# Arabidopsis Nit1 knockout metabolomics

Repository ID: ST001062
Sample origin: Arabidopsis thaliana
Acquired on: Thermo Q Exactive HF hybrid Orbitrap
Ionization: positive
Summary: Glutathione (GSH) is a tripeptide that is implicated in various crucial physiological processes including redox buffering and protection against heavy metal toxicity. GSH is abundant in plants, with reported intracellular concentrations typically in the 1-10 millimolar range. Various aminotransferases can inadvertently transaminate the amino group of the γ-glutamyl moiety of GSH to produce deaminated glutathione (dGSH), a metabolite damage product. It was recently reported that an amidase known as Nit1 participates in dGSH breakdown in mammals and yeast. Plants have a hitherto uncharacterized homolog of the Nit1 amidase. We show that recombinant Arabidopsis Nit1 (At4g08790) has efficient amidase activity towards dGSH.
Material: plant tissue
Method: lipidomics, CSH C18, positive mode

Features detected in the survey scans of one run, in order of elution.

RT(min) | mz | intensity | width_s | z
3.49 | 826.5669 | 6.3e5 | 2 | -
3.49 | 214.0803 | 1.3e6 | 4 | -
3.49 | 421.7812 | 9.5e5 | 3 | 2
3.49 | 413.7837 | 9.0e5 | 3 | 2
3.49 | 613.4831 | 7.8e5 | 3 | -
3.49 | 712.4922 | 7.1e5 | 2 | 1
3.49 | 443.3890 | 5.9e5 | 2 | -
3.49 | 614.4912 | 5.8e5 | 3 | 1
3.49 | 160.0230 | 5.6e5 | 7 | -
3.50 | 468.4417 | 1.6e6 | 2 | 1
3.50 | 527.4036 | 6.1e5 | 2 | 2
3.50 | 754.5025 | 5.6e5 | 3 | 1
3.51 | 774.5654 | 3.5e6 | 2 | 1
3.51 | 298.3108 | 1.2e6 | 2 | -
3.52 | 782.4998 | 2.8e6 | 2 | 1
3.52 | 557.4208 | 2.6e6 | 2 | 1
3.52 | 764.5326 | 2.3e6 | 2 | 1
3.52 | 337.2741 | 1.1e6 | 2 | 1
3.52 | 335.2585 | 1.1e6 | 2 | 1
3.52 | 593.4572 | 1.1e6 | 2 | 1
3.52 | 816.5360 | 1.1e6 | 4 | 1
3.52 | 815.5273 | 1.1e6 | 2 | -
3.52 | 477.4098 | 9.5e5 | 2 | 1
3.52 | 787.4533 | 8.2e5 | 2 | 1
3.52 | 720.4976 | 7.6e5 | 2 | 1
3.52 | 505.3900 | 7.4e5 | 3 | 2
3.52 | 306.2793 | 6.6e5 | 2 | -
3.52 | 824.5824 | 6.6e5 | 3 | 1
3.52 | 765.4722 | 5.8e5 | 2 | 1
3.52 | 783.5690 | 5.3e5 | 2 | -
3.52 | 415.3575 | 4.5e6 | 2 | 1
3.52 | 832.5711 | 3.7e6 | 2 | 1
3.52 | 760.4897 | 3.6e6 | 2 | 1
3.52 | 304.2637 | 8.1e5 | 2 | -
3.52 | 755.5359 | 6.8e5 | 2 | -
3.53 | 312.3264 | 1.7e6 | 3 | 1
3.53 | 325.2208 | 6.3e5 | 4 | -
3.54 | 301.1412 | 2.4e6 | 3 | 1
3.54 | 413.2666 | 1.8e6 | 3 | 1
3.54 | 813.5134 | 1.7e6 | 3 | 1
3.54 | 403.7706 | 7.3e5 | 6 | 2
3.54 | 219.0478 | 6.7e5 | 22 | -
3.55 | 847.4742 | 1.5e6 | 2 | 1
3.55 | 770.5335 | 1.2e6 | 3 | 1
3.55 | 780.4815 | 6.1e5 | 2 | 1
3.55 | 884.6022 | 3.2e6 | 3 | 1
3.55 | 409.3793 | 1.4e6 | 2 | -
3.55 | 187.6235 | 1.2e6 | 2 | -
3.55 | 479.3737 | 1.0e6 | 2 | 1
3.55 | 187.6289 | 6.9e5 | 2 | -
3.55 | 842.5160 | 6.8e5 | 2 | 1
3.55 | 800.5809 | 5.9e5 | 4 | 1
3.56 | 405.3004 | 7.5e5 | 7 | -
3.57 | 307.2271 | 1.5e6 | 2 | -
3.57 | 953.5974 | 6.4e5 | 2 | -
3.57 | 685.4427 | 5.9e5 | 2 | -
3.58 | 231.6419 | 2.0e6 | 2 | 2
3.58 | 335.2583 | 1.9e6 | 2 | -
3.58 | 954.6162 | 1.8e6 | 3 | 1
3.58 | 816.5396 | 1.3e6 | 3 | 1
3.58 | 231.6494 | 1.3e6 | 2 | -
3.58 | 567.4418 | 1.1e6 | 2 | 1
3.58 | 231.8926 | 1.1e6 | 2 | -
3.58 | 782.5352 | 1.0e6 | 2 | 1
3.58 | 947.5133 | 9.5e5 | 4 | 1
3.58 | 231.9001 | 6.3e5 | 2 | -
3.58 | 232.8806 | 5.7e5 | 4 | 2
3.58 | 828.5391 | 2.4e6 | 3 | 1
3.58 | 408.7734 | 1.2e6 | 3 | 2
3.58 | 800.5451 | 1.0e6 | 3 | 1
3.58 | 788.5455 | 7.2e5 | 2 | 1
3.58 | 454.1090 | 7.2e5 | 2 | -
3.59 | 431.3735 | 4.5e6 | 3 | 1
3.59 | 427.3576 | 4.4e6 | 2 | 1
3.59 | 830.5913 | 4.0e6 | 2 | 1
3.59 | 364.3577 | 1.9e6 | 2 | 1
3.59 | 494.3844 | 1.7e6 | 3 | 1
3.59 | 297.2791 | 1.6e6 | 4 | 1
3.59 | 160.0759 | 1.4e6 | 2 | -
3.60 | 812.5057 | 1.8e6 | 2 | 1
3.60 | 453.3553 | 6.2e5 | 4 | 1
3.61 | 473.3187 | 2.1e6 | 2 | 1
3.61 | 301.1413 | 2.5e6 | 5 | 1
3.61 | 131.1625 | 1.1e6 | 29 | -
3.61 | 324.3265 | 7.4e5 | 3 | 1
3.62 | 774.5656 | 4.9e6 | 2 | 1
3.62 | 597.4135 | 3.8e6 | 3 | 1
3.62 | 395.3678 | 2.4e6 | 2 | 1
3.62 | 784.5135 | 2.3e6 | 2 | 1
3.62 | 592.4582 | 2.2e6 | 2 | 1
3.62 | 413.2667 | 1.8e6 | 5 | 1
3.62 | 595.4730 | 1.3e6 | 2 | 1
3.62 | 789.4693 | 1.2e6 | 2 | 1
3.62 | 796.5475 | 1.1e6 | 3 | 1
3.62 | 1171.8378 | 8.7e5 | 2 | 1
3.62 | 567.4206 | 6.2e5 | 5 | -
3.62 | 756.5553 | 5.3e5 | 3 | 1
3.63 | 842.5553 | 4.0e6 | 4 | 1
3.63 | 845.5037 | 3.0e6 | 2 | 1
3.63 | 436.3426 | 2.4e6 | 5 | 1
3.63 | 694.5033 | 1.7e6 | 2 | 1
3.63 | 840.5467 | 1.6e6 | 3 | 1
3.63 | 864.5372 | 8.2e5 | 2 | 1
3.63 | 463.3789 | 8.2e5 | 3 | -
3.64 | 806.5085 | 4.3e6 | 3 | 1
3.64 | 324.2173 | 3.1e6 | 6 | 1
3.64 | 708.4613 | 2.3e6 | 2 | 1
3.64 | 826.5974 | 1.5e6 | 5 | 1
3.64 | 811.4639 | 1.1e6 | 3 | 1
3.64 | 617.4425 | 9.0e5 | 2 | 1
3.64 | 657.4348 | 8.8e5 | 2 | 1
3.64 | 856.6080 | 8.1e5 | 3 | 1
3.64 | 420.7736 | 5.5e5 | 3 | 2
3.64 | 430.8047 | 1.1e6 | 3 | 2
3.64 | 533.3847 | 8.8e5 | 2 | 1
3.64 | 732.4825 | 6.7e5 | 3 | 1
3.64 | 422.8070 | 6.5e5 | 4 | 2
3.65 | 762.5166 | 4.7e6 | 3 | 1
3.66 | 827.4693 | 1.5e6 | 2 | 1
3.66 | 680.5111 | 7.9e5 | 2 | 1
3.66 | 383.4000 | 4.6e6 | 3 | 1
3.66 | 772.5498 | 4.5e6 | 3 | 1
3.66 | 545.4574 | 3.1e6 | 3 | 1
3.66 | 822.5143 | 2.7e6 | 2 | 1
3.66 | 805.4873 | 1.2e6 | 2 | -
3.66 | 688.4930 | 8.3e5 | 3 | 1
3.66 | 479.3738 | 7.5e5 | 3 | 1
3.66 | 398.3744 | 5.7e5 | 3 | 1
3.66 | 849.4524 | 5.3e5 | 2 | -
3.67 | 832.5263 | 3.3e6 | 3 | 1
3.67 | 355.3684 | 2.2e6 | 2 | 1
3.67 | 159.0112 | 5.3e5 | 25 | -
3.68 | 697.6596 | 2.7e6 | 2 | 1
3.68 | 321.3155 | 2.2e6 | 3 | 1
3.68 | 950.6364 | 1.9e6 | 2 | 1
3.68 | 776.5240 | 1.4e6 | 3 | 1
3.68 | 168.9161 | 8.7e5 | 2 | -
3.68 | 393.2910 | 6.9e5 | 20 | -
3.68 | 476.3293 | 5.6e5 | 3 | -
3.68 | 168.9207 | 5.6e5 | 3 | -
3.69 | 820.5501 | 5.4e6 | 2 | 1
3.69 | 425.8018 | 3.0e6 | 5 | 2
3.69 | 848.5301 | 2.5e6 | 2 | 1
3.69 | 410.7786 | 2.2e6 | 3 | 2
3.69 | 571.4370 | 2.2e6 | 2 | 1
3.69 | 571.4729 | 2.2e6 | 2 | 1
3.69 | 236.1679 | 2.1e6 | 55 | -
3.69 | 798.5654 | 1.9e6 | 5 | 1
3.69 | 382.3797 | 1.9e6 | 3 | 1
3.69 | 957.5564 | 1.9e6 | 3 | 1
3.69 | 800.5439 | 1.6e6 | 2 | 1
3.69 | 845.5030 | 1.6e6 | 3 | 1
3.69 | 840.5462 | 1.3e6 | 3 | 1
3.69 | 770.5337 | 1.3e6 | 3 | -
3.69 | 952.6004 | 1.2e6 | 2 | 1
3.69 | 810.5256 | 1.0e6 | 3 | 1
3.69 | 853.4849 | 9.5e5 | 2 | 1
3.69 | 796.5478 | 8.8e5 | 3 | 1
3.69 | 831.5023 | 8.5e5 | 2 | -
3.69 | 432.3843 | 7.2e5 | 2 | -
3.69 | 381.2987 | 5.5e5 | 5 | -
3.69 | 791.5289 | 5.3e6 | 2 | 1
3.69 | 589.4834 | 2.4e6 | 2 | 1
3.69 | 786.5753 | 2.0e6 | 2 | 1
3.69 | 778.5236 | 1.8e6 | 3 | -
3.69 | 782.5351 | 7.3e5 | 5 | 1
3.70 | 761.4975 | 5.6e6 | 3 | 1
3.70 | 783.4797 | 2.4e6 | 3 | 1
3.70 | 395.3678 | 2.1e6 | 4 | 1
3.70 | 714.5080 | 1.5e6 | 3 | 1
3.70 | 834.5505 | 6.3e5 | 2 | 1
3.70 | 890.5894 | 5.8e5 | 3 | 1
3.70 | 805.4616 | 5.5e5 | 2 | -
3.71 | 435.3474 | 1.1e6 | 2 | -
3.71 | 786.5063 | 8.9e5 | 2 | -
3.71 | 787.5028 | 8.2e5 | 2 | -
3.72 | 879.7216 | 2.2e6 | 2 | -
3.72 | 301.1411 | 1.8e6 | 3 | 1
3.72 | 451.3553 | 1.3e6 | 2 | -
3.72 | 758.4990 | 1.1e6 | 4 | 1
3.72 | 945.5559 | 4.9e6 | 2 | 1
3.72 | 702.2147 | 4.3e6 | 2 | 1
3.72 | 436.3423 | 1.8e6 | 10 | 1
3.72 | 409.7812 | 1.3e6 | 3 | 2
3.72 | 492.4054 | 8.7e5 | 2 | 1
3.72 | 492.3822 | 7.3e5 | 2 | -
3.72 | 806.5354 | 7.3e5 | 6 | 1
3.72 | 510.3565 | 5.5e5 | 2 | -
3.73 | 940.6007 | 3.9e6 | 2 | 1
3.73 | 863.4964 | 2.7e6 | 2 | 1
3.73 | 130.0653 | 2.3e6 | 2 | -
3.73 | 505.4007 | 1.3e6 | 2 | 1
3.73 | 474.4316 | 9.2e5 | 2 | -
3.73 | 814.5600 | 8.1e5 | 4 | 1
3.73 | 885.4782 | 7.6e5 | 2 | 1
3.73 | 242.1209 | 6.1e5 | 34 | -
3.73 | 422.3998 | 5.6e5 | 2 | -
3.74 | 401.7837 | 1.4e6 | 4 | 2
3.74 | 187.0578 | 5.6e5 | 10 | -
3.74 | 232.1199 | 1.2e6 | 18 | -
